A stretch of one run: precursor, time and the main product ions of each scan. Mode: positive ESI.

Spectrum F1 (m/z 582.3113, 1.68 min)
129.1016	91
187.1130	23
195.0801	20
215.1369	38
226.1157	17
240.1296	30
244.1263	17
343.2323	27
357.1815	36
366.1477	20
378.1734	24
396.2025	20
454.2338	100
455.2313	41

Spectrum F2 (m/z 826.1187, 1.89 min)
146.0610	3
188.0700	41
189.0730	6
205.0960	8
206.0967	2
239.1136	1
408.1841	2
417.0318	1
515.6281	1
539.9980	1
622.0289	100
623.0355	14
624.0334	1
639.3286	1

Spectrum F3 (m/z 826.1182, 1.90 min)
144.0806	1
146.0589	2
159.0909	1
188.0694	37
189.0731	5
190.0747	1
205.0657	1
205.0967	8
206.0972	2
477.9919	1
540.0096	1
622.0299	100
623.0294	11
624.0336	2

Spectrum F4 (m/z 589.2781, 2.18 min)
86.0938	13
174.0862	10
187.1073	99
202.0837	41
240.0978	18
257.1310	16
268.0937	15
285.1180	100
286.1046	38
303.1304	53
304.1295	14
357.1801	17
384.1830	25
385.1827	12

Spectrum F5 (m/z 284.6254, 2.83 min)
82.0625	12
86.0959	100
98.0594	16
148.0578	14
149.0606	10
193.0289	12
205.0890	22
210.0547	27
228.0648	55
229.0395	12
237.0984	14
246.0740	24
248.0684	11
280.0958	11

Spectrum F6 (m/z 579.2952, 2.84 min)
86.0954	11
110.0712	8
116.0721	8
129.1041	7
143.0829	6
183.1521	6
203.1035	9
212.1038	13
229.1536	100
230.1580	8
256.1301	5
302.1725	14
332.1632	6
534.2183	12

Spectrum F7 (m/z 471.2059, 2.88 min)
86.0961	21
120.0817	27
129.0662	12
129.1016	13
167.0815	13
171.0754	21
189.0867	17
212.1030	22
217.0843	19
217.1335	30
229.1555	100
230.1549	20
245.1284	16
382.1334	24

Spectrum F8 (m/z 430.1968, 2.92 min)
213.0895	8
261.1311	7
280.1631	9
287.1570	14
310.1613	31
310.6615	11
316.1418	21
330.1396	8
380.6634	100
381.1648	39
381.6647	7
407.1955	11
407.6919	11
430.1973	53

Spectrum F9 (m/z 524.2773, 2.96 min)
120.0793	38
169.1339	65
183.1521	26
187.1036	21
197.1258	36
298.0030	21
395.1655	22
425.2133	20
426.7156	20
474.7399	100
475.2444	59
475.7480	20
477.2147	17
486.2525	39

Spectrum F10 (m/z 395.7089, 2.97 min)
109.1046	17
120.0800	66
136.0757	100
147.0480	18
155.0824	22
170.0448	22
217.1349	47
229.1515	62
233.1326	20
245.1280	81
261.1235	30
290.1456	20
383.2225	20
390.1809	23

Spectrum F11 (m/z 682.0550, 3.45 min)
120.0773	31
201.1286	16
226.1159	23
227.1255	18
263.1402	36
291.1805	15
360.1915	100
365.2543	17
368.2256	17
391.2316	16
394.4742	20
453.2445	25
459.2577	17
635.3495	25

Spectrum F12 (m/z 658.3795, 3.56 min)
86.0963	23
169.1108	16
197.1243	19
201.1234	24
229.1249	17
245.1125	100
283.1436	17
296.2003	19
342.1788	26
486.2704	23
566.7461	15
583.3189	35
606.2941	16
624.9760	18

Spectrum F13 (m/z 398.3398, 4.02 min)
133.9817	6
158.9282	6
192.8825	6
205.9278	11
205.9563	6
217.0080	8
252.9910	6
267.9476	6
284.9151	8
291.9459	10
330.9149	7
359.0578	7
393.9702	7
398.3392	100

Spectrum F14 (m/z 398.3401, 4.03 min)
130.9989	6
133.9660	8
145.0034	6
195.0997	8
206.9219	6
224.9370	6
226.1485	8
247.9268	6
251.1039	11
300.8644	6
303.1231	7
315.9366	6
394.0588	7
398.3407	100

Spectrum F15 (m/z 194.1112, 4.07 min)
81.0688	6
91.0561	8
98.9869	9
107.0483	77
117.0371	6
117.0715	7
126.0816	13
135.0433	100
136.0641	7
138.0553	7
165.0332	8
167.0355	10
174.9248	8
177.0865	9

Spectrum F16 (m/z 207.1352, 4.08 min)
84.9589	100
98.0610	11
105.0468	15
130.9988	15
150.0947	9
152.8927	16
157.0085	12
187.0810	9

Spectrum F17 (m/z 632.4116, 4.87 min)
337.2530	4
355.2627	100
356.2668	28
357.2705	4
373.2733	21
374.2770	6
410.2552	2
428.2686	2
431.2764	6
447.2419	15
448.2486	4
465.2529	25
466.2544	8
483.2661	7

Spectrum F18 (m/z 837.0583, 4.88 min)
355.2632	4
356.2652	1
373.2736	5
374.2774	1
426.3211	2
431.2770	100
432.2805	22
433.2832	2
449.2866	6
450.2921	1
632.4110	1
632.9138	1

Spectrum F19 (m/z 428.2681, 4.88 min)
159.1148	3
213.1643	3
245.1548	4
247.1687	2
259.1692	2
319.2437	2
337.2523	5
338.2564	2
355.2627	100
356.2666	27
357.2673	4
373.2756	4
393.2125	2
411.2230	5

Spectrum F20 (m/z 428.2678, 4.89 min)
145.1013	2
147.1165	3
161.1328	3
199.1469	3
213.1627	4
245.1531	3
247.1693	3
261.1816	2
337.2529	3
355.2630	100
356.2653	29
357.2721	6
373.2729	7
411.2198	7

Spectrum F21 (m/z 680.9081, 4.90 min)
355.2639	100
356.2668	37
373.2733	30
374.2739	6
419.2599	8
428.7671	11
447.2348	7
465.2473	29
483.2621	9
605.3869	6
632.9205	10
633.4106	7
651.3869	6
652.3828	7

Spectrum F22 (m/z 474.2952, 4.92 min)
337.2478	7
355.2616	66
356.2651	29
357.2660	6
411.2233	6
417.2423	6
429.2267	8
431.2746	100
432.2827	23
433.2795	6
447.2393	31
449.2892	11
465.2518	66
466.2618	7

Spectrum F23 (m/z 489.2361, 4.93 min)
80.9474	27
82.9451	20
179.0390	15
355.2576	17
429.2297	44
431.2776	28
432.2801	13
433.2420	27
447.2428	95
448.2435	15
453.2602	80
456.7415	25
465.2549	100
483.2636	23

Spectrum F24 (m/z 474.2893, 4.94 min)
227.1461	7
355.2609	59
356.2643	21
410.2598	8
417.2394	7
419.2315	7
431.2766	100
432.2798	34
436.2371	8
447.2411	36
448.2407	10
456.2443	10
465.2516	44
466.2559	17

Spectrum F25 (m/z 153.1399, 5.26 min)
82.0603	5
84.9589	18
96.0798	36
103.9442	8
111.0881	8
112.0959	10
118.0332	7
118.9680	10
123.0896	7
126.1056	8
127.0871	7
153.1385	100

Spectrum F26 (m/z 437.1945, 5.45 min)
131.0001	9
169.0186	9
172.8904	14
244.9198	11
250.9461	9
254.8843	11
282.9917	9
288.9132	14
294.9496	9
319.8665	11
321.0100	13
327.2243	11
428.8172	12
437.1968	100

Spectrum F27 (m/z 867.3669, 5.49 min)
159.0380	4
179.0281	5
222.9951	4
225.0938	6
358.9653	4
388.8652	5
437.1931	10
453.1676	100
454.0861	6
454.1661	44
455.1652	24
471.6989	5
744.9918	4
822.4491	4

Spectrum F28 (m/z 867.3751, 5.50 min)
100.9480	2
226.9510	5
372.8669	3
437.1895	4
438.2319	3
453.1693	100
454.1699	25
455.1658	12
456.1784	3
513.9946	3
611.3416	2
735.9446	2
778.2197	2
854.1359	4

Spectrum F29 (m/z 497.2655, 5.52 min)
83.0598	43
84.0635	17
98.9741	19
119.0882	12
124.9878	19
161.0966	12
223.8957	12
277.0792	14
295.1533	12
319.0833	12
437.1950	100
438.1946	37
453.1567	16
471.1794	22

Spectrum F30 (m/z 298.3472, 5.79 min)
84.9587	9
102.1297	10
158.9316	7
186.2215	35
209.9428	6
212.2423	7
214.2518	9
214.9134	8
227.0712	8
232.9222	6
250.9202	6
282.2776	8
283.2400	7
298.3498	100

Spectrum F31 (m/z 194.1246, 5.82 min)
84.9370	7
90.9035	8
92.9079	6
95.0457	15
107.0476	48
108.0486	7
123.0775	4
124.1136	8
135.0439	100
144.9281	7
150.0151	7
152.9475	6
167.0567	6
191.9907	5

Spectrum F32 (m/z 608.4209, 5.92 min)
275.2032	5
321.2565	3
339.2685	4
357.2792	100
358.2817	27
359.2880	7
403.2691	5
412.2750	3
421.2779	3
431.2482	17
432.2512	7
449.2583	30
450.2639	7
467.2658	17

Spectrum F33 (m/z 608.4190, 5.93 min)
221.1528	3
247.1693	3
261.1851	3
275.1991	3
339.2682	4
357.2790	100
358.2816	30
403.2658	3
431.2463	13
432.2533	3
449.2581	20
450.2646	5
467.2672	9
468.2647	2

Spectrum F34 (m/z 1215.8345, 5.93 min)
431.2552	5
432.2598	2
437.2630	4
449.2559	2
467.2713	1
823.5405	100
824.5448	52
825.5459	16
826.5492	3
827.5366	2
829.5583	11
830.5646	3

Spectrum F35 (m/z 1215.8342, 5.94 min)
431.2559	5
437.2636	8
438.2669	2
449.2572	3
467.2683	1
627.3896	1
823.5397	100
824.5423	53
825.5439	14
826.5511	3
827.5423	2
829.5554	17
830.5591	3

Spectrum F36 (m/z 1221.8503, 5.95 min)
357.2817	2
437.2642	46
438.2672	15
439.2643	2
823.5358	11
824.5414	19
825.5447	23
826.5547	6
827.5470	7
828.5373	3
829.5574	100
830.5602	49
831.5608	17
832.5624	2

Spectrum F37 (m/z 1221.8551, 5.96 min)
357.2774	5
435.2477	3
437.2626	57
438.2660	11
636.3840	3
823.5398	9
824.5390	21
825.5425	19
826.5481	8
827.5493	5
829.5580	100
830.5599	55
831.5684	12
832.5852	6

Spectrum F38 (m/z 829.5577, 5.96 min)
357.2788	5
415.2805	10
416.2789	6
417.2895	3
433.2552	3
437.1915	21
437.2641	100
438.2637	38
439.1820	3
439.2691	6
449.2556	3
603.3743	3
755.5332	3
829.5536	10

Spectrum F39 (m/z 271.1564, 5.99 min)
80.9467	42
158.1867	45
180.0752	45
186.2217	100
212.1130	41
214.1243	85
216.1039	73
231.1214	44
269.1350	30

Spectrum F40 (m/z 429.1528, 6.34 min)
117.0057	9
130.9593	8
158.9647	28
247.0115	11
283.2644	7
294.8678	8
294.9431	6
311.2963	100
312.2979	15
319.0678	10
343.0054	7
356.1992	7
363.1942	8
427.2981	11

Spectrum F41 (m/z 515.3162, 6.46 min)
85.0255	9
90.9768	7
128.9522	18
134.0187	9
148.0410	8
164.1118	11
186.9573	8
224.2410	9
233.0741	9
346.7837	12
389.2221	8
395.3098	11
478.2341	12
515.3174	100

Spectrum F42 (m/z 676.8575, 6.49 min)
139.1542	8
200.9507	100
201.9633	10
246.8838	9
261.0652	8
264.9384	9
321.3175	8
336.9320	17
393.2226	8
404.9065	20
477.3663	10
520.9202	10
573.4106	11
675.0341	11

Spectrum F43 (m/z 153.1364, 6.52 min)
83.0581	8
98.0849	11
103.0600	6
110.0807	11
111.0888	7
112.1112	5
137.1033	8
151.0351	13
151.0883	7
153.1377	100

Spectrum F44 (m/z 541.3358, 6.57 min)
128.9505	13
165.1532	12
200.9558	73
204.0589	10
221.0669	10
252.8785	14
269.9749	12
296.8834	15
318.8688	12
336.9181	10
401.2395	13
409.1141	15
495.2065	10
541.3330	100

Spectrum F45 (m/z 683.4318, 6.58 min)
158.9573	7
168.0553	8
206.8914	6
217.9273	6
226.9505	10
291.1457	5
359.0322	8
371.0752	5
377.2619	5
481.2125	6
541.3480	8
553.2211	5
568.3491	8
683.4310	100

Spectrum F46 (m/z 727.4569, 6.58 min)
90.9734	5
128.9511	16
183.0601	11
216.9195	4
320.8639	5
368.8582	8
390.9386	6
424.2787	7
447.9004	5
469.2039	8
641.3595	6
645.3159	6
683.1423	6
727.4612	100

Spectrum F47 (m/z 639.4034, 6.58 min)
90.9780	11
179.1035	7
226.9524	10
283.2603	6
296.9983	7
338.2104	6
418.9653	5
431.2187	5
521.2410	5
536.2314	6
550.7450	5
622.0704	6
636.3989	5
639.4069	100

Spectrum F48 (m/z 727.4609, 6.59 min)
226.8992	9
226.9490	13
252.8758	18
283.1551	7
302.8522	7
320.8641	16
413.2237	9
455.2198	9
456.8487	6
457.8360	7
492.7516	6
581.1747	7
687.9547	8
727.4636	100

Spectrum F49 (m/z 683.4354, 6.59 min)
103.0697	5
123.0342	4
180.1364	4
218.9180	4
226.9539	8
346.0283	5
419.0893	4
429.0862	4
446.9019	4
452.7574	3
542.1525	3
613.3616	6
647.5646	5
683.4346	100

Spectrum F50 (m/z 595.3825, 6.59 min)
184.8885	10
224.9690	5
226.9542	6
242.9470	6
256.2335	5
281.2444	5
320.8632	5
342.8080	6
509.2090	5
510.2691	5
562.3553	6
562.8633	5
593.3801	6
595.3833	100

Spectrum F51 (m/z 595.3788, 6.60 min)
109.1012	4
120.0424	4
184.8883	8
223.0629	5
242.8552	4
252.8788	10
253.1203	5
253.8826	5
258.9535	4
307.2310	4
319.1806	4
346.7920	3
526.7433	4
595.3829	100

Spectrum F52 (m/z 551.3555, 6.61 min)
90.9753	5
152.9997	6
165.0460	6
184.8930	5
199.0889	5
214.0077	4
255.0554	7
298.3457	8
301.0388	6
316.1866	4
345.2425	6
548.4349	6
548.6255	7
551.3555	100

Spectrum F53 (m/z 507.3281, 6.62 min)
81.0697	7
97.0254	6
135.0022	6
183.0631	7
203.0219	8
228.2362	9
242.8549	8
254.8803	7
262.1006	6
280.9643	7
383.1962	7
421.2102	13
505.3402	8
507.3281	100

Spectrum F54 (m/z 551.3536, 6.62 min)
90.9761	9
109.1001	8
127.0319	9
140.0668	15
184.8898	10
218.0768	7
265.9289	8
298.3512	13
342.8516	7
355.9778	7
383.2408	7
415.2654	7
437.2620	22
551.3539	100

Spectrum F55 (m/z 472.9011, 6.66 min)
82.9442	20
83.0619	23
90.9763	24
96.0519	21
128.9527	18
194.9978	18
200.9518	100
202.9584	19
252.8789	18
305.2303	19
400.2146	19
435.0424	27
470.2152	26
470.3849	19

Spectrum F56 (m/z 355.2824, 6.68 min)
77.0022	9
80.9517	6
81.0692	10
103.0168	7
105.0681	7
111.1164	10
115.0546	11
133.0713	6
135.1174	6
147.0856	12
163.1121	8
173.0985	12
187.1482	7
355.2806	100

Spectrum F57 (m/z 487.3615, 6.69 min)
80.9463	12
90.9764	25
95.0839	12
123.0866	14
200.9550	8
246.2395	11
271.1230	10
284.8080	10
347.0987	11
353.1195	9
387.2199	11
398.1378	14
484.4705	11
487.3634	100

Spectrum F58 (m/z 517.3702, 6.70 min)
83.0610	7
88.9791	8
181.0464	7
184.8874	5
191.0102	7
200.9545	8
212.9776	5
224.8808	6
233.1515	5
268.8621	5
286.8818	9
372.9855	8
496.8645	8
517.3708	100

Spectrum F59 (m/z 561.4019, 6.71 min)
158.9573	9
174.9601	10
200.9536	11
216.9266	10
227.2021	9
231.1074	8
256.2650	11
257.0791	9
265.0751	9
298.9644	10
309.1425	10
492.1504	8
559.4061	11
561.3959	100

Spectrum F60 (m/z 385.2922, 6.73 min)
111.1191	16
112.9445	8
131.0853	10
168.1091	8
182.8876	11
184.8852	5
229.0327	5
259.0571	10
281.0502	7
385.2929	100

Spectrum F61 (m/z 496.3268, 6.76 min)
90.9764	57
119.0834	11
158.9630	71
171.1144	12
184.8882	10
205.0486	9
226.9508	100
243.8450	10
257.0817	12
263.1947	10
454.2625	13
493.5162	13
494.3076	9
496.3314	77

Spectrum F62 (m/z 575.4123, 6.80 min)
136.0326	9
170.0204	7
189.0111	10
199.0997	11
264.1297	7
304.9807	7
319.1339	12
378.2628	7
419.2422	7
572.2939	7
573.3315	7
573.3804	10
573.4285	11
575.4094	100

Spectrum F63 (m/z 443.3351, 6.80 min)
128.9525	17
141.1281	5
142.0948	6
161.1168	7
167.0587	10
170.0540	6
170.9633	7
211.1118	7
215.0877	6
262.8594	6
263.8604	7
311.3039	7
379.2249	8
443.3322	100

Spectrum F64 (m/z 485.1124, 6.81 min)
90.9786	7
213.2449	8
219.0198	8
224.9855	8
256.2695	8
257.2788	8
283.0945	8
283.2542	6
284.8242	10
303.2319	7
437.2556	13
437.2887	8
457.3340	6
485.1151	100

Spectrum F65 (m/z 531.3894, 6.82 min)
83.0607	6
90.9759	22
155.0814	8
158.9646	6
200.9549	19
213.0555	7
226.9506	11
255.1521	6
262.9255	6
269.0740	6
283.2623	31
311.2957	6
529.4026	5
531.3863	100

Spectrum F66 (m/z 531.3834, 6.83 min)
88.0742	40
90.9803	55
107.9659	60
158.9649	78
183.1020	36
191.0358	49
192.9174	75
226.9536	54
260.1219	48
283.2642	100
284.2665	35
311.2959	53
368.0705	35
529.4175	45

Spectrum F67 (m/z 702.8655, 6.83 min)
90.9737	12
158.9641	27
184.0728	4
218.0707	5
218.9148	5
226.9517	100
362.9319	21
378.9073	5
430.8459	7
498.8994	4
533.3251	5
536.1793	6
567.0042	6
700.4907	5

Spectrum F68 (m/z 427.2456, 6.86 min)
90.9755	100
158.9644	46
167.1035	14
184.8892	12
189.0132	19
190.0226	8
198.9557	10
200.9472	7
226.9492	42
242.8378	8
249.0686	9
301.1398	16
315.1142	24
427.2420	68

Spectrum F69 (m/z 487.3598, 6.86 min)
82.9438	9
90.9758	16
148.9818	6
150.9340	6
226.9522	7
258.1028	5
277.1566	9
377.2551	7
416.1966	6
438.2603	8
441.3135	5
485.1344	6
485.7978	4
487.3625	100

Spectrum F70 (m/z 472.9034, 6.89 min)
124.1116	9
139.0333	8
144.9876	7
158.9611	14
162.9120	9
200.8578	7
200.9534	77
255.0610	9
275.1043	8
397.1338	8
403.2520	8
457.2992	8
469.2601	10
471.3284	100

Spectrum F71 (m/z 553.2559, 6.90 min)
128.9538	2
158.9618	2
216.9210	2
263.1964	2
285.1116	4
298.3449	4
361.3046	2
422.7718	2
437.2661	6
541.3963	2
550.6285	33
551.5836	2
551.6319	27
553.2568	100

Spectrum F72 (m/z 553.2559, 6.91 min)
128.9538	5
158.9677	15
216.9202	4
284.8183	5
420.1850	5
437.2624	8
483.2943	6
509.0011	4
549.1489	4
550.6292	74
550.6882	5
551.2759	5
551.6327	33
553.2575	100

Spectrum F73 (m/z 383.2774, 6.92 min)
83.0857	9
177.0072	9
184.8840	6
184.9153	14
197.0833	8
216.9228	6
257.1512	5
283.1161	9
325.2503	9
337.2285	10
380.0876	9
383.2763	100

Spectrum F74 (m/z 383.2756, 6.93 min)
90.9766	5
130.9555	4
161.0943	6
279.1936	6
327.0674	6
383.2762	100

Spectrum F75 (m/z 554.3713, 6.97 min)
90.9765	37
215.0112	11
216.0979	10
216.9246	27
226.9502	24
268.9418	10
301.2927	10
445.7944	11
546.6807	10
550.6179	11
551.6332	88
552.3633	10
552.6283	51
554.3718	100

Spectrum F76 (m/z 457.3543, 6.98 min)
184.8878	16
195.0622	7
233.0824	8
252.8810	6
260.8560	5
270.0446	5
302.1544	7
319.2718	6
333.1718	7
393.2085	6
451.0321	6
455.3131	9
455.3783	6
457.3492	100

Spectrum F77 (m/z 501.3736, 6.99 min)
90.9761	82
158.9642	100
184.8920	8
185.1507	5
185.8845	8
186.8912	4
226.9527	32
227.9618	4
252.8743	9
431.3095	5
435.2325	7
437.2112	4
453.2457	5
501.3801	94

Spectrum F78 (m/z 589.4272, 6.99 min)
90.9773	9
128.9507	6
132.0102	7
184.8957	11
206.0979	6
212.1101	6
226.9565	6
230.1222	6
252.8714	6
252.9648	7
271.9750	7
463.1619	6
525.0369	6
589.4301	100

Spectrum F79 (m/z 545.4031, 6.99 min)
90.9764	6
210.1894	8
219.0999	6
226.8803	14
252.8768	7
257.2672	10
276.0623	6
284.2679	6
294.8707	7
435.1864	6
481.2572	6
542.5272	8
542.8404	7
545.3994	100

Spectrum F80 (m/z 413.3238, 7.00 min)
90.9803	11
109.1015	5
119.0834	4
123.1124	7
158.9966	5
208.8988	6
211.0454	5
213.0152	6
238.2200	5
282.1368	4
355.2482	5
371.1628	4
410.4361	4
413.3226	100

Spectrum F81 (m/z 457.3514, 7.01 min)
83.0853	3
184.8879	15
185.8851	3
203.0315	4
211.0269	2
253.8741	3
272.2383	3
301.0909	3
320.8604	3
343.1410	2
373.2378	3
386.9888	4
415.3534	3
457.3523	100

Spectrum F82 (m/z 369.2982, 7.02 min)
86.0958	10
132.0965	7
173.0165	5
183.0587	4
185.8937	7
186.8862	4
197.0841	5
254.1054	5
268.2581	4
282.0450	5
285.2964	4
303.0163	5
369.2983	100

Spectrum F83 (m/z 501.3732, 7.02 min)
90.9763	41
95.0901	4
108.9880	4
158.9643	39
159.9680	4
184.8898	9
226.9500	26
229.0084	4
252.8797	10
253.8758	5
435.2339	9
453.2441	7
499.3477	5
501.3754	100

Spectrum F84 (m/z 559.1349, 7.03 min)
80.9480	6
109.1011	6
158.9676	14
200.9503	9
216.9250	6
218.9218	10
226.9488	9
283.2694	10
308.2090	5
311.3018	9
339.1028	5
357.1488	7
557.4431	6
559.1329	100

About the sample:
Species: Gardnerella vaginalis
Acquired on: maXis
Study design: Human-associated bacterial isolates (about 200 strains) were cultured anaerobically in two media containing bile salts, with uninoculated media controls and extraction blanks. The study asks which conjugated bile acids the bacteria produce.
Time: 72 h anaerobic incubation
Method: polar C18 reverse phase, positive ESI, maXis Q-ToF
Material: bacterial culture
Strain: Gardnerella vaginalis JCP8108
Extract: methanol
Medium: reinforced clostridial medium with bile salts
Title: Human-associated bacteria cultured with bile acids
